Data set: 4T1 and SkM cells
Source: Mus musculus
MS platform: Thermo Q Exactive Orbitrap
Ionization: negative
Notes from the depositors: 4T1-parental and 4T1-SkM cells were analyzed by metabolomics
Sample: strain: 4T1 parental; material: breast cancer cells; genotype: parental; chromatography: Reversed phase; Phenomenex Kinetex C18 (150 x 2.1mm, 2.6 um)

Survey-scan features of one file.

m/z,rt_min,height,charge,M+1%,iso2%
99.007,0.95,1.3e4,-,-,-
206.967,0.95,1.1e4,-,-,-
155.902,0.96,2.7e4,-,-,-
318.512,0.96,2.0e4,-,-,-
213.908,0.96,1.4e4,-,-,-
166.974,0.96,1.2e4,-,-,-
259.848,0.96,6.6e3,-,-,-
448.004,0.96,6.0e3,-,-,-
125.023,0.96,5.4e3,-,-,-
252.905,0.96,4.4e3,-,-,-
259.130,0.97,3.5e4,-,-,-
217.119,0.97,2.7e4,-,-,-
276.884,0.97,6.5e3,-,-,-
119.946,0.97,6.2e3,-,-,-
145.050,0.98,7.2e4,-,-,-
426.022,0.98,6.4e4,1,12,-
383.052,0.98,2.8e4,2,29,-
215.009,0.98,2.4e4,-,-,-
338.989,0.98,1.8e4,-,-,-
442.017,0.98,1.5e4,-,-,-
393.542,0.98,9.9e3,-,-,-
98.954,0.98,5.1e3,-,-,-
164.931,0.98,4.8e3,-,-,-
365.050,0.99,1.0e5,-,-,-
325.032,0.99,1.0e5,-,-,-
403.048,0.99,5.7e4,-,-,-
387.032,0.99,5.0e4,-,-,-
327.029,0.99,3.3e4,-,-,-
268.071,0.99,3.2e4,-,-,-
116.920,0.99,4.6e3,-,-,-
350.072,1.01,6.8e4,-,-,-
73.028,1.01,3.2e4,-,-,-
118.925,1.01,1.2e4,-,-,-
216.919,1.01,4.8e3,-,-,-
199.892,1.01,5.9e4,-,-,-
184.985,1.01,5.2e4,-,-,-
200.890,1.01,1.6e4,-,-,-
180.930,1.01,8.8e3,-,-,-
138.979,1.01,4.8e3,-,-,-
403.556,1.02,8.3e3,-,-,-
187.108,1.03,3.7e4,-,-,-
158.081,1.03,2.1e4,-,-,-
156.899,1.04,1.1e4,-,-,-
165.018,1.05,5.0e4,-,-,-
328.045,1.05,3.1e4,-,-,-
118.925,1.05,1.2e4,-,-,-
90.008,1.05,5.6e3,-,-,-
357.089,1.06,6.6e4,-,-,-
168.066,1.06,1.8e4,-,-,-
197.043,1.06,6.0e3,-,-,-
108.899,1.06,3.9e3,-,-,-
85.028,1.07,3.8e4,-,-,-
159.065,1.07,3.3e4,-,-,-
176.935,1.07,2.9e4,-,-,-
130.956,1.07,8.0e3,-,-,-
126.889,1.07,4.9e3,-,-,-
256.959,1.07,3.9e3,-,-,-
383.114,1.07,3.9e4,-,-,-
164.895,1.08,6.0e3,-,-,-
171.065,1.09,3.3e4,-,-,-
127.075,1.09,1.7e4,-,-,-
123.979,1.09,1.1e4,-,-,-
153.868,1.09,8.4e3,-,-,-
197.807,1.09,5.6e3,-,-,-
301.907,1.09,5.3e3,-,-,-
188.022,1.09,4.8e3,-,-,-
155.865,1.09,4.7e3,-,-,-
168.077,1.09,3.6e3,-,-,-
150.066,1.10,1.7e4,-,-,-
180.033,1.10,1.1e4,-,-,-
142.948,1.10,8.8e3,-,-,-
76.957,1.10,6.0e3,-,-,-
121.051,1.10,5.9e3,-,-,-
116.042,1.10,4.4e3,-,-,-
206.897,1.10,3.5e3,-,-,-
145.873,1.11,7.6e3,-,-,-
220.965,1.11,6.9e3,-,-,-
87.027,1.11,4.1e3,-,-,-
132.899,1.12,1.7e4,-,-,-
135.894,1.13,3.5e4,-,-,-
191.019,1.13,2.2e4,-,-,-
156.894,1.13,9.6e3,-,-,-
314.905,1.13,5.8e3,-,-,-
170.081,1.13,4.3e3,-,-,-
91.029,1.14,6.9e4,-,-,-
127.039,1.14,4.7e4,-,-,-
83.049,1.14,2.0e4,-,-,-
505.988,1.14,1.2e4,-,-,-
208.921,1.14,5.5e3,-,-,-
139.039,1.14,4.8e3,-,-,-
219.175,1.14,4.3e3,-,-,-
131.035,1.14,4.2e3,-,-,-
136.891,1.14,1.0e5,-,-,-
162.892,1.14,1.6e4,-,-,-
182.056,1.14,9.3e3,-,-,-
152.938,1.14,5.8e3,-,-,-
176.909,1.14,5.7e3,-,-,-
97.003,1.14,5.6e3,-,-,-
302.963,1.14,4.1e3,-,-,-
149.011,1.14,3.4e3,-,-,-
151.050,1.15,7.7e3,-,-,-
482.961,1.15,4.9e3,-,-,-
120.923,1.15,4.8e3,-,-,-
96.019,1.16,1.1e4,-,-,-
144.040,1.16,4.1e3,-,-,-
87.044,1.17,3.7e4,-,-,-
112.014,1.17,6.3e3,-,-,-
188.980,1.17,5.4e3,-,-,-
158.006,1.17,4.3e3,-,-,-
160.892,1.18,1.1e4,-,-,-
159.893,1.18,1.0e4,-,-,-
132.998,1.18,4.3e3,-,-,-
158.056,1.18,4.1e3,-,-,-
108.027,1.18,3.6e3,-,-,-
91.029,1.19,6.4e4,-,-,-
84.027,1.19,3.7e4,-,-,-
74.960,1.19,1.5e4,-,-,-
150.888,1.19,9.0e3,-,-,-
145.051,1.19,8.1e3,-,-,-
98.965,1.19,7.6e3,-,-,-
129.870,1.19,5.7e3,-,-,-
157.051,1.19,4.5e3,-,-,-
334.870,1.19,4.4e3,-,-,-
164.949,1.19,4.4e3,-,-,-
281.896,1.19,3.7e3,-,-,-
209.045,1.20,6.0e4,-,-,-
79.029,1.20,6.4e3,-,-,-
264.952,1.20,4.7e3,-,-,-
181.071,1.20,4.6e3,-,-,-
106.013,1.20,8.1e3,-,-,-
235.108,1.21,7.8e3,-,-,-
177.077,1.21,4.5e3,-,-,-
167.045,1.21,4.2e3,-,-,-
158.089,1.21,4.2e3,-,-,-
191.947,1.21,4.0e3,-,-,-
196.894,1.22,1.8e4,-,-,-
150.030,1.22,8.7e3,-,-,-
166.011,1.22,4.3e3,-,-,-
218.949,1.23,1.0e4,-,-,-
280.898,1.23,4.1e3,-,-,-
173.081,1.24,6.2e4,-,-,-
202.144,1.24,1.4e4,-,-,-
136.961,1.24,9.9e3,-,-,-
163.039,1.24,5.3e3,-,-,-
138.979,1.24,3.7e3,-,-,-
152.977,1.25,3.4e4,-,-,-
146.960,1.25,8.1e3,-,-,-
200.954,1.25,4.3e3,-,-,-
149.035,1.25,3.5e3,-,-,-
236.887,1.26,7.0e3,-,-,-
196.921,1.26,3.8e3,-,-,-
172.097,1.27,7.2e4,-,-,-
147.044,1.27,5.4e4,-,-,-
204.064,1.27,2.8e4,-,-,-
174.946,1.27,2.8e4,-,-,-
180.066,1.27,2.2e4,-,-,-
222.030,1.27,1.8e4,-,-,-
246.074,1.27,1.5e4,-,-,-
145.051,1.27,7.6e3,-,-,-
94.003,1.27,5.2e3,-,-,-
138.018,1.27,5.1e3,-,-,-
129.018,1.27,3.8e3,-,-,-
115.001,1.27,3.7e3,-,-,-
107.014,1.27,3.7e3,-,-,-
284.031,1.27,1.4e4,-,-,-
313.000,1.27,1.3e4,-,-,-
214.072,1.27,9.5e3,-,-,-
248.054,1.27,8.1e3,-,-,-
135.970,1.27,5.4e3,-,-,-
301.907,1.27,3.0e3,-,-,-
118.950,1.28,9.2e3,-,-,-
185.081,1.29,1.2e4,-,-,-
142.025,1.29,8.1e3,-,-,-
100.998,1.29,5.9e3,-,-,-
180.041,1.29,4.0e3,-,-,-
169.122,1.30,3.3e3,-,-,-
193.050,1.31,7.2e3,-,-,-
118.925,1.32,1.6e4,-,-,-
166.993,1.32,8.9e3,-,-,-
153.030,1.32,6.8e3,-,-,-
140.071,1.32,6.7e3,-,-,-
158.892,1.32,6.7e3,-,-,-
314.860,1.32,5.1e3,-,-,-
87.027,1.32,4.4e3,-,-,-
91.029,1.32,6.7e4,-,-,-
65.013,1.32,2.2e4,-,-,-
161.893,1.32,8.0e3,-,-,-
120.019,1.32,6.6e3,-,-,-
196.905,1.32,4.8e3,-,-,-
206.897,1.32,4.7e3,-,-,-
190.954,1.32,4.5e3,-,-,-
218.959,1.32,4.1e3,-,-,-
199.919,1.32,3.8e3,-,-,-
142.061,1.32,3.7e3,-,-,-
83.000,1.32,3.3e3,-,-,-
268.877,1.32,3.1e3,-,-,-
124.014,1.33,5.2e3,-,-,-
184.072,1.34,3.8e3,-,-,-
93.000,1.34,3.6e3,-,-,-
343.140,1.34,3.5e3,-,-,-
